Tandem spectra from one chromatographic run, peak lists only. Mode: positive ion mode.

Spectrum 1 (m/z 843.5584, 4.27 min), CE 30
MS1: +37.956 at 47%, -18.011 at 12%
184.073 999
185.077 89

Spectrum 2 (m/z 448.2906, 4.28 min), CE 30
88.112 999
184.074 341
124.339 177
198.621 176
72.918 175

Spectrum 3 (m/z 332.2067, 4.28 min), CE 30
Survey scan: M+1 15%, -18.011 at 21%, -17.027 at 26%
332.210 999
169.086 450
119.086 366
111.951 267
154.133 224

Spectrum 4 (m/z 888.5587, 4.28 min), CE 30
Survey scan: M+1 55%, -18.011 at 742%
184.073 999
705.475 34

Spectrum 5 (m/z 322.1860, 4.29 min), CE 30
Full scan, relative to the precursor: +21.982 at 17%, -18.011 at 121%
67.650 999
57.033 922
60.270 832
70.363 818
57.624 813
58.552 799
260.771 779
128.241 749

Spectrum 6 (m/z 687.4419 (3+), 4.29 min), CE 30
687.443 999
184.073 577
216.123 273
202.108 231
939.084 140
285.182 124
546.425 108
284.186 99
615.736 97
555.345 91
567.368 90
616.068 85
166.160 83
498.328 77
298.203 74
653.752 73
250.814 70
882.067 70

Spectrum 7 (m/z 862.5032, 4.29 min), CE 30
184.073 999
679.447 95
185.077 75

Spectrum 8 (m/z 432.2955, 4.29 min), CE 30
88.112 999
184.073 508
119.085 406
81.246 358
58.136 356
352.527 355

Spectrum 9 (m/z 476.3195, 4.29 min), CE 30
88.112 999
102.128 745
123.116 729
202.107 684
364.229 675
106.089 647
101.085 584
268.206 574
182.861 515

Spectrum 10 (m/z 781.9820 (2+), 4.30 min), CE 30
781.982 999
216.123 978
298.201 421
674.922 333
184.073 314
202.107 298
533.333 284
574.372 263
285.182 263
675.423 251
391.743 230
1265.762 220
982.584 203
166.159 199
485.286 182
284.683 178
499.301 178
1266.764 147

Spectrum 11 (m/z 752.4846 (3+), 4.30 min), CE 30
752.484 999
184.073 833
216.123 341
202.107 205
312.715 199
485.290 122
166.159 104
495.345 89
341.243 84
979.628 80
768.466 78
680.781 76
533.331 70
284.185 70
285.183 70
595.890 66
574.372 65
454.302 64

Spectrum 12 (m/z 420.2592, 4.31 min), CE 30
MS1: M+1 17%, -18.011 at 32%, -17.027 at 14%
184.074 999
99.044 948
59.061 845
247.751 806
168.840 743
89.887 718

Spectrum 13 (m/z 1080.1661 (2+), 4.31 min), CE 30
1080.174 999
184.169 480
216.123 457
285.181 243
166.159 192
202.107 176
298.202 157
1863.137 115
284.186 103
499.305 103
385.268 102
930.074 89
1977.125 84
485.285 80
929.562 79
973.113 77
367.260 76
1030.623 72

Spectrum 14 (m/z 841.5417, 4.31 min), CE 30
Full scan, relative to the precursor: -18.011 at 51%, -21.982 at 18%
184.073 999
185.077 88

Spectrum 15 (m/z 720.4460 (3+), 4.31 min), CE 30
184.073 999
720.450 865
216.122 324
202.107 222
325.724 139
184.170 138
932.076 138
931.572 110
687.423 99
533.332 98
932.568 92
649.406 91
166.159 91
687.089 88
1126.632 80
284.684 79
486.287 77
485.288 75

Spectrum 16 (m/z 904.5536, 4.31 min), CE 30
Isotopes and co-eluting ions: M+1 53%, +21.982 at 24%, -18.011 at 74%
184.073 999
185.077 41

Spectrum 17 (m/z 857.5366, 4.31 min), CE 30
184.073 999
185.077 75

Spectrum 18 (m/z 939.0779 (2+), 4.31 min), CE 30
939.079 999
216.123 481
184.073 407
246.133 406
285.181 257
202.108 246
166.159 208
328.213 204
298.201 173
485.290 166
391.743 163
284.185 156
284.684 131
832.022 118
768.469 116
611.389 111
831.518 108
533.331 100

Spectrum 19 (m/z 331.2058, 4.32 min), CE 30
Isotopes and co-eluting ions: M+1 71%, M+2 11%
331.205 999
119.086 133
313.195 129
59.060 88
280.979 68

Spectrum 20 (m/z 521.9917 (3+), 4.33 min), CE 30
216.123 999
202.108 614
391.744 566
450.284 547
450.617 460
284.683 418
485.284 403
699.408 371
284.186 342
285.184 321
379.244 276
521.992 239
451.288 229
184.074 229
700.406 203
633.387 198
291.195 187
250.151 187

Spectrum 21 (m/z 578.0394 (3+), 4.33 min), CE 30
578.041 999
506.663 626
285.183 521
216.123 519
572.707 346
184.076 343
180.082 318

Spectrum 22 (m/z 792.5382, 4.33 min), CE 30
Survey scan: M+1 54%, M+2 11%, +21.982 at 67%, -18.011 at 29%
184.073 999
86.096 35

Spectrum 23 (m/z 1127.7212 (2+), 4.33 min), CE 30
1127.727 999
166.159 470
216.123 401
202.107 273
285.181 249
423.322 236
298.201 220
341.244 180
624.423 159
581.376 158
706.498 157
1958.262 140
485.286 139
367.259 136
1548.952 132
499.298 127
284.185 121
312.714 120

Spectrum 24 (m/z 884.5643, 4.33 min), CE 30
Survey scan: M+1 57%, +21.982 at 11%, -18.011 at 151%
184.073 999
701.473 46
884.570 42
838.529 32

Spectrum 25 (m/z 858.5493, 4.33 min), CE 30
184.073 999

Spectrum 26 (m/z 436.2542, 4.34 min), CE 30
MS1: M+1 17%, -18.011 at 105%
366.715 999
96.994 914
223.785 825
236.893 800

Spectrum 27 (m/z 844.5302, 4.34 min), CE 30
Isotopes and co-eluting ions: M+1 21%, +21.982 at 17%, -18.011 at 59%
184.073 999
185.076 44

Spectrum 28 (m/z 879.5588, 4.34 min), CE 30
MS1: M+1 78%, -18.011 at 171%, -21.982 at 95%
184.073 999
185.077 93
696.479 37

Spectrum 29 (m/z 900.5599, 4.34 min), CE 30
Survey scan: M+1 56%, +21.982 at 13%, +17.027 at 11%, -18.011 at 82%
184.073 999
185.077 44
717.467 32

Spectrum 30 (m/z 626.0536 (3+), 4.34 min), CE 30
284.683 999
216.122 565
246.134 564
406.743 547
275.497 539
202.108 463
243.697 460
571.362 440

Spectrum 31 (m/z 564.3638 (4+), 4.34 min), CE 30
564.368 999
312.713 996
202.107 872
216.122 754
284.683 453
313.216 424
485.287 409
541.348 297
510.837 293
397.933 289
426.275 240
284.187 234
695.942 224
775.480 211
511.590 207
173.081 202
391.741 198
398.270 192

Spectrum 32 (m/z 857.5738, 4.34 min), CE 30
184.073 999
185.077 83

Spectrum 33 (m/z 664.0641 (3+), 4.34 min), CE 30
184.073 999
216.123 342
664.069 176
202.107 156
593.028 122
646.392 91
551.329 90
391.745 83
285.183 80
593.360 77
495.267 76
592.695 70
846.990 67
166.159 57
284.186 57
463.763 49
1126.614 47
159.065 47

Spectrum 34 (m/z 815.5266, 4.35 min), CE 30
184.073 999
185.076 80
86.096 36

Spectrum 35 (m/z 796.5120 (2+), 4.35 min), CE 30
184.073 999
778.519 90
779.022 66
796.512 56

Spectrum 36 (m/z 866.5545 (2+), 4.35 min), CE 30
184.073 999
866.551 156
683.465 90
807.464 38
184.170 34
216.123 30

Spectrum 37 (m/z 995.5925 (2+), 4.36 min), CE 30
995.590 999
216.123 920
298.201 297
166.159 251
888.539 241
202.108 238
285.182 225
1692.983 198
889.038 186
499.302 163
746.938 162
1694.003 157
391.743 147
485.288 145
284.682 128
787.980 128
581.380 117
1409.800 109

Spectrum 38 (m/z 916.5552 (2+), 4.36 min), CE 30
184.073 999
916.565 67
618.407 37
726.475 37
634.413 30

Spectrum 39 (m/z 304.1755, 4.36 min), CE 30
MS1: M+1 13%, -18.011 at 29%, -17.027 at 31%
135.187 999
81.039 967
128.963 961
144.692 928
80.859 900
58.719 879
57.713 865
122.680 853
208.346 816
133.786 804

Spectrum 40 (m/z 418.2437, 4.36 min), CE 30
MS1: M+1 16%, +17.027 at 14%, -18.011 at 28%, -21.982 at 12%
88.112 999
80.705 596
97.473 577
128.072 535
158.398 534

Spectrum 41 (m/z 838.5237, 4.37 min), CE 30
184.073 999
655.433 61
185.077 51

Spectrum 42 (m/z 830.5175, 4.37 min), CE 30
184.073 999

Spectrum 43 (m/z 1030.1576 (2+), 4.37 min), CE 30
1030.165 999
184.169 590
216.123 436
166.159 256
285.180 250
880.060 227
202.107 190
879.570 159
1877.154 152
298.201 142
385.269 141
880.567 128
782.003 111
839.035 97
640.423 93
284.187 93
1593.979 90
367.259 88

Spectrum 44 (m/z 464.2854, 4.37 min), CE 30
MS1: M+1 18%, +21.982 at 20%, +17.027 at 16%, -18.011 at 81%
88.111 999
99.044 664
123.082 663
254.829 602

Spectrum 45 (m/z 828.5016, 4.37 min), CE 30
184.073 999
185.077 35

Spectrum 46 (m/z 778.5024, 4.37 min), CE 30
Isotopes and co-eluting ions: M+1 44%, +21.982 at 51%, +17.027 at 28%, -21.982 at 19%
184.073 999
185.077 47
778.498 45
86.097 34
84.081 31

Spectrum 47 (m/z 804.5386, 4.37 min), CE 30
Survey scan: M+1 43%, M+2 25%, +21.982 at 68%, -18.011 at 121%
184.073 999
185.077 51
86.096 48

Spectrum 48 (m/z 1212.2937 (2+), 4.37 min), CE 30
1212.296 999
184.170 450
285.182 261
341.245 208
423.322 188
202.108 174
668.452 170
1151.735 161
1084.701 140
192.491 121
1062.727 117
1629.956 115
617.914 114
624.410 108
841.191 101

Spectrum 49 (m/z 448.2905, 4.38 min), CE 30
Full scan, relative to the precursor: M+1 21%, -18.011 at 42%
88.112 999
99.044 492
97.065 339
100.925 294

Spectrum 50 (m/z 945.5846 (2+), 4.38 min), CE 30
216.123 999
945.583 988
298.202 357
184.074 307
166.159 299
838.530 224
1593.970 215
1592.968 211
1309.804 196
839.022 196
202.108 168
581.380 160
737.971 145
1310.796 138
1026.609 138
555.345 135
217.126 133
260.149 127

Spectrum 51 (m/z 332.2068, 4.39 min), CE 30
169.086 999
78.686 804
62.483 760
92.711 756
155.033 728
96.777 695
64.859 667
329.703 640
61.550 604

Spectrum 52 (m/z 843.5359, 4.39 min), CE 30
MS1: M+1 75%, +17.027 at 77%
184.073 999
185.077 83

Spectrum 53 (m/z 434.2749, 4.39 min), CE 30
88.112 999
184.073 999
123.081 739
292.224 647
174.815 520
143.968 509

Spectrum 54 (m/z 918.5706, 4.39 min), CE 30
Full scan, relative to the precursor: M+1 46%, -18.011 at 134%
184.073 999
185.077 38

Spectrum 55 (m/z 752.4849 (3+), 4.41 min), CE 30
184.073 999
752.486 227
216.124 39
312.717 35

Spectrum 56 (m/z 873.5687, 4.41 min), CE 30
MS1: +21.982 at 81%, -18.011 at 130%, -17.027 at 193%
184.073 999
786.492 110

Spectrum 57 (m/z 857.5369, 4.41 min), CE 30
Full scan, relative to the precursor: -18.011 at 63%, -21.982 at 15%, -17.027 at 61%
184.073 999
185.077 85

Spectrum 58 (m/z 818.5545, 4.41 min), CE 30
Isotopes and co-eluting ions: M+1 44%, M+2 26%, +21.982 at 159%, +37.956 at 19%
184.073 999
86.096 38

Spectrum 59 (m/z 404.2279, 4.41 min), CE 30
88.112 999
60.081 430
134.026 421
374.814 415
121.101 412
333.946 408
245.896 405

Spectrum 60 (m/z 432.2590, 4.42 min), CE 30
88.112 999
97.065 330
99.035 286
123.081 236

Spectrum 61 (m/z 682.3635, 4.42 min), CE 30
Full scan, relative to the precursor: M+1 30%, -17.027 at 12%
184.073 999
166.923 166
100.924 145

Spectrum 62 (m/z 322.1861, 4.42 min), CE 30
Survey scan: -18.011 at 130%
174.519 999
228.498 957
113.805 953
206.927 919
151.025 905
148.858 837
59.772 822
56.687 774
66.256 727

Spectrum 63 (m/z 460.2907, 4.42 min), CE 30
119.086 999
88.112 704
135.081 468
64.065 367
338.042 312

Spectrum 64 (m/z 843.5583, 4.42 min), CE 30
184.073 999
185.077 107

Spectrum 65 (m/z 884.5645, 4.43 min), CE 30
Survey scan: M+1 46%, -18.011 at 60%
184.073 999
838.520 45
884.556 43

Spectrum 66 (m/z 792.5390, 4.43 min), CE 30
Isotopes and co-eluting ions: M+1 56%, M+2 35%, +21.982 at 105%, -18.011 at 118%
184.073 999
86.096 35

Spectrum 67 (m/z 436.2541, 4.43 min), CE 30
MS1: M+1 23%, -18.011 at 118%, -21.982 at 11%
149.023 999
99.045 825
426.436 572
74.947 512
323.818 463

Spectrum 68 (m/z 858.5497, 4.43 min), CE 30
184.073 999
185.076 36

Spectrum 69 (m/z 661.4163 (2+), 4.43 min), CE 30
184.073 999
661.415 833
216.123 559
258.171 416
202.108 315
284.683 299
533.331 285
982.568 272
554.358 269
520.409 241
426.268 200
412.769 192
325.723 186
149.225 152
533.838 149

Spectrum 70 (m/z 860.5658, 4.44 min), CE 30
184.073 999
185.077 32

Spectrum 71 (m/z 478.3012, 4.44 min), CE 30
88.112 999
97.065 780
212.296 607
116.230 577
83.414 542
56.531 541
92.266 519
114.689 510
80.134 494

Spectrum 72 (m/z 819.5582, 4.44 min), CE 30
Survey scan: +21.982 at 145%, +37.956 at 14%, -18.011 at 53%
184.073 999
185.077 98
86.096 38

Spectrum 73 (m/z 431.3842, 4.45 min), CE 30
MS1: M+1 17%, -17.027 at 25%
88.112 999
59.060 628
123.117 540
105.945 519
69.975 489

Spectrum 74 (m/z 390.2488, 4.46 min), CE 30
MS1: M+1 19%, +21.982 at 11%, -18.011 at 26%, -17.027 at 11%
149.024 999
88.112 483
169.086 444
67.919 313

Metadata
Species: Caenorhabditis elegans
Mass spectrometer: Thermo Orbitrap ID-X Tribrid
Study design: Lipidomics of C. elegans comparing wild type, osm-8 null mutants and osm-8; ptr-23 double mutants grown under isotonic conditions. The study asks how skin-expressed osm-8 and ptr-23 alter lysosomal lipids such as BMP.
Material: whole worms (day 1 adults)
Time: day 1 adult
Method: positive mode lipidomics, C18
Medium: NGM plates with OP50, 51 mM NaCl
Genotype: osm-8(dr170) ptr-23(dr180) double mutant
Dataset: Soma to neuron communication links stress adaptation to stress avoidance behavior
